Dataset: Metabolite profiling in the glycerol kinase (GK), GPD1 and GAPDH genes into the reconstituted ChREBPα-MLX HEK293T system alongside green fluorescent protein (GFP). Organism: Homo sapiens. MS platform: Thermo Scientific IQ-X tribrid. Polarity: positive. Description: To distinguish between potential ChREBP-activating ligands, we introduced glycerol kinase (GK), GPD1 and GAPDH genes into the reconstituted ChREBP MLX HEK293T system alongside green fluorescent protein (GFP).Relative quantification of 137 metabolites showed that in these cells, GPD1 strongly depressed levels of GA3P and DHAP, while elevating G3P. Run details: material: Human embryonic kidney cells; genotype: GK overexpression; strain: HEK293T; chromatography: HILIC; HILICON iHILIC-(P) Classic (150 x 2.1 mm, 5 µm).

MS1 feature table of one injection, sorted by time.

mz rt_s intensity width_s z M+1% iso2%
99.055 989 1.2e5 162 - - -
88.112 993 1.4e5 162 - - -
146.165 1001 1.5e5 164 - - -
202.181 1002 8.9e4 166 - - -
166.087 1002 5.7e4 166 - - -
75.100 1007 4.3e4 161 - - -
128.954 1009 2.8e5 7 - - -
168.946 1009 5.4e4 10 - - -
101.071 1025 3.8e4 162 - - -
171.138 1027 1.5e5 166 - - -
172.153 1027 5.9e4 167 - - -
126.055 1027 5.1e4 164 - - -
102.055 1033 5.2e4 166 - - -
158.154 1035 8.4e4 164 - - -
187.127 1038 5.8e4 170 - - -
90.055 1043 1.3e5 167 - - -
132.077 1045 5.7e5 6 - - -
136.062 1045 3.1e5 162 1 6 -
194.154 1045 7.2e4 158 - - -
214.091 1045 7.0e4 158 - - -
310.202 1045 5.7e4 156 - - -
111.055 1050 5.2e4 162 - - -
104.071 1051 3.1e5 159 - - -
90.091 1051 1.8e5 164 1 5 -
120.066 1051 1.7e5 164 - - -
132.102 1051 1.3e5 167 - - -
115.070 1051 6.2e4 169 - - -
88.076 1053 1.4e5 161 - - -
95.061 1053 1.0e5 161 - - -
112.087 1053 7.2e4 162 - - -
86.097 1053 4.6e4 169 - - -
96.045 1054 4.2e4 164 - - -
132.077 1056 4.8e5 6 - - -
152.022 1058 5.0e4 158 - - -
239.139 1061 1.2e5 154 - - -
130.086 1063 4.4e4 169 - - -
343.146 1063 3.7e4 29 - - -
190.108 1063 3.6e4 156 - - -
135.102 1064 5.7e4 166 - - -
86.060 1069 4.9e4 164 - - -
117.074 1069 4.4e4 164 - - -
97.991 1069 4.3e4 154 - - -
123.041 1076 1.4e5 153 1 10 -
284.197 1076 4.1e4 117 - - -
132.077 1077 3.1e5 8 - - -
289.238 1077 1.6e5 166 - - -
159.077 1077 4.7e4 159 - - -
163.133 1077 4.3e4 164 - - -
155.155 1077 4.0e4 167 - - -
371.317 1079 7.6e4 162 - - -
172.116 1079 4.1e4 158 - - -
